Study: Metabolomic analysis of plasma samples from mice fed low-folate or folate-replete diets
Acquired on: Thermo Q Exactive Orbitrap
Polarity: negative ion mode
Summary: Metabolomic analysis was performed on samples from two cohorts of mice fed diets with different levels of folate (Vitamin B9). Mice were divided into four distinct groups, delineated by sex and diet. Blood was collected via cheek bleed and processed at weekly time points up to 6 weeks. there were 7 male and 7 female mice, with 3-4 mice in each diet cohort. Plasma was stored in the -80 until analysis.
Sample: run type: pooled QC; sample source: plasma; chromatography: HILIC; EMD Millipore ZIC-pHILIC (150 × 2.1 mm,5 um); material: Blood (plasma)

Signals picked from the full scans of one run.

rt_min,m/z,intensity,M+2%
6.40,328.024,1.7e5,-
6.40,379.979,1.4e5,-
6.42,203.083,3.1e6,1
6.42,377.049,5.9e5,6
6.42,225.065,3.9e5,-
6.42,154.058,3.2e5,-
6.46,80.965,3.0e5,-
6.46,132.868,2.4e5,-
6.46,414.172,1.9e5,-
6.48,172.958,1.8e6,-
6.50,94.981,3.7e6,-
6.62,94.981,3.7e6,-
6.64,139.007,6.5e5,-
6.68,187.073,1.8e5,-
6.80,146.046,1.8e5,-
6.82,124.992,3.8e6,4
6.82,119.035,4.2e5,-
6.82,223.029,3.6e5,-
6.82,376.935,1.4e5,14
6.82,185.043,1.3e5,-
6.84,163.062,3.0e6,1
6.86,137.036,5.3e5,-
6.86,327.131,1.4e5,-
6.90,189.041,2.8e5,-
6.96,166.055,3.9e6,-
6.96,243.063,1.2e6,-
6.98,94.981,3.9e6,-
7.04,205.833,3.4e5,-
7.08,170.997,6.9e5,-
7.08,203.835,3.1e5,-
7.20,116.072,2.3e6,-
7.20,122.086,1.7e5,-
7.20,255.133,1.5e5,-
7.22,290.037,2.3e5,-
7.22,206.047,1.9e5,-
7.26,151.027,1.3e6,-
7.30,191.020,1.8e5,-
7.40,152.996,5.2e5,-
7.50,94.981,4.0e6,-
7.50,114.056,9.4e5,-
7.50,120.070,1.9e5,-
7.50,251.102,1.4e5,-
7.54,132.868,2.9e5,-
7.56,172.958,3.3e6,-
7.68,354.033,9.1e5,6
7.68,364.060,2.5e5,-
7.68,134.865,2.0e5,-
7.68,383.124,1.5e5,-
7.70,180.067,2.5e6,-
7.70,190.094,6.9e5,-
7.70,391.156,2.3e5,36
7.72,202.049,3.1e5,-
7.74,80.965,3.1e5,-
7.76,105.020,1.7e5,-
7.78,149.046,1.7e5,-
7.80,94.981,4.2e6,-
8.00,172.958,3.8e6,-
8.02,292.892,4.9e5,-
8.02,310.903,3.0e5,-
8.04,94.981,4.3e6,-
8.04,154.948,2.0e6,-
8.06,361.008,1.4e5,-
8.12,94.981,4.3e6,-
8.12,174.955,2.8e5,-
8.12,155.947,2.0e5,-
8.14,76.970,5.3e5,-
8.16,172.958,3.8e6,-
8.16,135.030,1.2e6,-
8.16,170.997,7.4e5,-
8.22,94.981,4.3e6,-
8.22,164.039,2.0e5,-
8.24,173.958,4.1e5,-
8.24,194.940,1.6e5,-
8.24,156.944,1.5e5,-
8.26,80.965,3.0e5,-
8.26,162.961,1.6e5,-
8.26,358.881,1.4e5,-
8.30,167.021,1.1e7,1
8.30,94.981,4.4e6,-
8.30,335.050,2.1e6,1
8.30,121.030,2.9e5,-
8.30,95.980,2.3e5,-
8.30,189.004,1.9e5,-
8.30,168.019,1.5e5,-
8.30,166.014,1.4e5,-
8.36,78.919,1.5e5,-
8.38,80.917,2.6e5,-
8.38,245.044,2.3e5,-
8.38,169.850,2.2e5,-
8.38,167.852,1.5e5,-
8.38,316.982,1.3e5,-
8.40,135.030,2.9e6,-
8.40,222.765,2.8e5,-
8.40,224.763,2.2e5,-
8.40,239.004,1.6e5,-
8.44,157.037,7.9e5,-
8.44,260.731,3.2e5,-
8.44,258.733,2.8e5,-
8.44,223.799,1.9e5,-
8.44,262.729,1.8e5,-
8.44,221.801,1.5e5,-
8.46,132.868,1.8e6,-
8.46,170.834,1.8e6,-
8.46,134.866,1.2e6,-
8.46,214.784,9.0e5,-
8.46,216.781,7.7e5,-
8.46,123.902,6.4e5,-
8.46,80.917,5.8e5,-
8.46,178.816,5.6e5,-
8.46,252.885,5.3e5,-
8.46,78.919,5.1e5,-
8.46,212.786,4.1e5,-
8.46,218.779,3.5e5,-
8.46,176.818,3.5e5,-
8.46,213.784,3.1e5,-
8.46,180.813,2.8e5,-
8.48,330.862,4.3e5,108
8.48,215.782,2.0e5,-
8.48,211.787,1.6e5,-
8.50,254.883,5.2e5,-
8.54,123.902,4.4e5,-
8.56,195.811,3.6e5,-
8.56,197.808,3.6e5,-
8.56,226.997,2.7e5,-
8.58,134.866,3.4e6,-
8.58,286.913,2.7e6,-
8.58,168.837,1.9e6,-
8.58,135.030,4.5e5,-
8.58,364.890,2.9e5,44
8.60,208.935,6.5e6,43
8.60,232.925,2.5e6,-
8.60,288.910,1.2e6,-
8.60,246.058,8.2e5,36
8.60,312.909,8.1e5,46
8.60,209.935,6.6e5,36
8.60,94.925,6.2e5,-
8.60,258.921,6.1e5,-
8.60,268.902,4.3e5,-
8.60,96.970,4.3e5,-
8.60,287.912,4.0e5,46
8.60,233.925,3.7e5,9
8.60,196.065,3.0e5,6
8.60,130.890,3.0e5,37
8.60,276.932,3.0e5,-
8.60,128.892,2.7e5,-
8.60,234.922,2.3e5,-
8.60,270.899,2.0e5,-
8.60,311.913,2.0e5,-
8.60,212.929,1.7e5,-
8.60,257.925,1.7e5,-
8.60,329.923,1.4e5,-
8.62,132.868,3.4e6,-
8.62,136.863,1.0e6,-
8.62,92.928,8.5e5,-
8.62,330.920,6.7e5,42
8.62,134.895,2.3e5,-
8.62,138.860,1.7e5,-
8.62,98.967,1.6e5,-
8.62,268.801,1.4e5,-
8.64,319.007,1.9e5,47
8.66,199.805,1.9e5,-
8.70,170.834,3.2e6,-
8.70,168.837,2.0e6,-
8.70,169.835,1.8e6,-
8.70,167.837,1.2e6,-
8.70,171.832,9.1e5,-
8.70,224.013,1.5e5,-
8.72,173.829,1.7e5,-
8.74,172.831,2.2e6,-
8.74,174.829,8.0e5,-
8.74,76.970,4.2e5,-
8.74,176.827,2.5e5,-
8.76,293.011,3.8e5,-
8.76,220.808,1.7e5,-
8.76,295.008,1.3e5,-
8.78,215.033,1.1e7,34
8.78,94.981,4.0e6,-
8.79,80.965,3.3e5,-
8.83,123.902,7.1e5,-
8.83,125.900,3.1e5,-
8.85,118.051,2.8e6,1
8.85,298.115,1.4e6,2
8.85,223.799,2.4e5,-
8.89,94.981,4.1e6,-
8.89,123.062,3.9e5,-
8.89,303.125,1.8e5,-
8.93,171.007,5.8e5,-
8.93,256.096,1.8e5,-
8.95,154.063,4.9e6,-
8.95,318.097,2.6e5,-
8.95,221.801,1.7e5,-
8.97,195.052,2.0e6,1
8.97,163.074,1.8e6,-
8.97,130.062,4.0e5,-
8.97,334.127,1.6e5,-
8.99,310.126,2.9e5,-
9.01,88.041,9.3e5,-
9.01,165.041,4.7e5,-
9.01,80.965,3.3e5,-
9.03,94.981,4.2e6,-
9.03,310.115,2.0e5,-
9.05,130.051,2.9e5,-
9.11,141.017,1.4e5,-
9.13,89.025,1.3e6,-
9.13,282.034,2.8e5,-
9.13,463.094,1.9e5,-
9.15,367.106,5.2e6,3
9.15,361.008,1.8e6,6
9.15,179.057,1.7e6,-
9.15,366.110,1.3e6,-
9.15,113.025,1.3e6,-
9.15,283.030,1.1e6,3
9.15,547.169,5.5e5,6
9.15,161.046,5.4e5,-
9.15,101.025,5.3e5,-
9.15,71.014,5.3e5,-
9.15,360.012,4.5e5,-
9.15,143.035,3.7e5,-
9.15,119.035,3.4e5,-
9.15,85.030,3.4e5,-
9.15,169.099,2.7e5,-
9.15,445.084,2.3e5,-
9.15,87.009,2.1e5,-
9.15,131.035,1.7e5,-
9.15,298.990,1.6e5,-
9.15,153.017,1.6e5,-
9.15,546.173,1.4e5,-
9.15,118.981,1.4e5,-
9.15,225.796,1.4e5,-
9.17,359.121,4.7e5,-
9.17,438.986,3.4e5,10
9.17,95.014,1.4e5,-
9.23,325.126,1.8e6,2
9.25,139.007,4.8e5,-
9.25,239.065,1.7e5,-
9.27,145.062,1.4e7,1
9.27,127.052,1.3e6,-
9.27,128.036,7.9e5,-
9.29,167.044,9.3e5,-
9.31,313.114,7.8e5,-
9.31,319.028,7.7e5,6
9.31,126.003,4.8e5,-
9.31,397.005,2.4e5,-
9.33,214.833,1.7e5,-
9.33,212.835,1.4e5,-
9.35,207.037,1.9e5,-
9.35,79.957,1.4e5,-
9.37,94.981,4.4e6,-
9.37,172.958,2.7e6,-
9.37,292.059,8.1e5,5
9.43,124.008,1.9e7,5
9.43,335.096,2.4e5,-
9.43,125.007,1.4e5,-
9.45,271.004,1.0e6,9
9.45,297.973,7.2e5,-
9.45,121.030,3.2e5,-
9.45,79.957,1.7e5,-
9.47,375.951,9.5e5,16
9.47,466.125,6.0e5,-
9.47,131.046,4.4e5,-
9.47,341.110,3.5e5,-
9.47,453.928,2.0e5,20
9.47,124.003,1.3e5,-
9.48,245.013,8.2e5,4
9.48,164.000,1.5e5,-
9.52,94.981,4.5e6,-
9.52,95.980,2.5e5,-
9.58,126.003,4.5e5,-
9.64,188.057,2.8e5,-
9.66,172.958,4.8e6,-
9.72,108.043,1.7e5,-
9.76,286.061,4.8e5,8
9.78,104.036,1.2e6,-
9.78,231.060,2.3e5,-
9.80,278.001,4.5e5,-
9.80,108.043,2.7e5,-
9.80,214.049,1.5e5,-
9.80,355.979,1.5e5,-
9.84,121.030,3.0e5,-
9.90,94.981,4.7e6,-
9.90,146.046,2.3e6,-
9.90,152.060,1.7e6,-
9.90,128.036,4.9e5,-
9.90,203.835,1.7e5,-
9.92,131.083,2.3e6,-
9.92,134.050,2.2e5,-
9.92,348.055,2.0e5,-
9.92,205.833,1.8e5,-
9.92,168.028,1.4e5,-
9.94,174.089,1.9e6,-
9.94,196.071,3.9e5,5
9.96,174.041,9.9e5,2
9.96,236.063,1.5e5,-
9.98,132.030,3.1e5,-
10.04,172.958,5.4e6,-
10.04,160.062,3.4e5,-
10.06,159.030,5.3e5,-
10.08,137.041,1.7e6,-
10.08,132.031,6.7e5,-
10.12,94.981,4.8e6,-
10.12,80.965,3.1e5,-
10.16,171.007,2.3e5,-
10.20,236.930,4.0e5,-
10.20,224.024,2.2e5,-
10.20,158.952,2.1e5,-
10.20,296.897,1.5e5,-
10.22,310.903,4.5e5,-
10.24,80.965,2.9e5,-
10.28,173.958,6.2e5,-
10.28,156.944,2.2e5,-
10.30,172.958,6.0e6,-
10.30,154.948,3.0e6,-
10.30,232.925,2.0e6,-
10.30,76.970,5.9e5,-
10.30,274.105,4.1e5,-
10.30,155.947,3.0e5,-
10.30,194.940,2.2e5,-
10.30,234.922,2.1e5,-
10.30,293.892,1.6e5,-
10.32,292.892,7.6e5,-
10.32,174.955,4.3e5,-
10.32,233.925,3.0e5,-
10.32,298.914,1.4e5,-
10.34,228.932,1.7e5,-
10.42,166.055,1.8e6,-
10.42,117.020,3.3e5,-
10.42,95.980,2.9e5,-
10.44,147.030,8.1e5,-
10.44,162.961,2.2e5,-
10.44,188.940,1.5e5,-
10.46,172.958,5.8e6,-
10.46,134.973,1.5e5,-
10.48,94.981,5.0e6,-
10.50,80.965,2.8e5,-
10.54,94.981,5.0e6,-
10.54,191.020,5.2e5,-
10.54,95.980,2.6e5,-
10.54,87.009,2.3e5,-
10.56,129.020,4.5e5,-
10.58,145.015,2.3e6,-
10.58,166.055,1.7e6,-
10.58,358.881,1.4e5,-
10.60,239.017,3.0e5,9
10.62,260.999,1.4e5,-
10.68,145.015,4.0e6,1
10.68,101.025,1.7e6,-
10.70,396.958,1.7e5,-
10.72,94.981,4.8e6,-
10.72,129.020,2.6e5,-
10.76,258.922,3.3e5,-
10.82,172.958,5.8e6,-
10.84,193.036,2.8e5,-
10.93,179.057,3.8e5,-
10.97,96.970,3.8e5,-
11.01,133.015,8.6e6,1
11.01,115.004,7.7e5,-
11.03,236.989,6.7e5,3
11.03,314.966,2.3e5,9
11.03,235.992,1.7e5,-
11.07,96.970,4.9e5,-
11.07,80.965,3.0e5,-
11.07,78.959,1.6e5,-
11.11,174.947,3.0e5,-
11.19,234.914,2.5e5,-
11.19,312.892,1.4e5,-
11.23,252.925,1.9e5,-
11.25,370.870,2.4e5,-
11.29,94.981,4.4e6,-
11.33,172.958,4.2e6,-
11.33,135.030,8.1e5,-
11.35,94.981,4.3e6,-
11.55,425.082,4.3e5,10
11.65,94.981,4.2e6,-
11.73,166.055,1.5e6,-
11.81,149.010,8.8e5,-
11.81,121.030,2.7e5,-
11.83,80.965,2.8e5,-
11.89,166.055,1.5e6,-
11.89,194.906,3.0e5,-
11.93,172.958,4.4e6,-
11.93,230.997,1.9e6,4
11.97,199.970,1.4e6,9
11.99,94.981,4.2e6,-
11.99,203.977,1.5e5,-
12.03,172.958,4.0e6,-
12.15,80.965,2.6e5,-
12.17,166.055,1.5e6,-
12.19,288.950,2.4e5,-
12.25,139.007,5.1e5,-
12.25,406.904,2.5e5,14
12.25,88.988,1.7e5,-
12.25,474.844,1.6e5,21
12.25,396.866,1.6e5,-
12.27,351.058,5.0e5,-
12.27,336.899,3.4e5,-
12.29,348.904,7.9e5,13
12.29,98.956,4.9e5,-
12.29,426.881,2.0e5,-
12.31,270.926,5.6e5,-
12.31,330.893,4.8e5,14
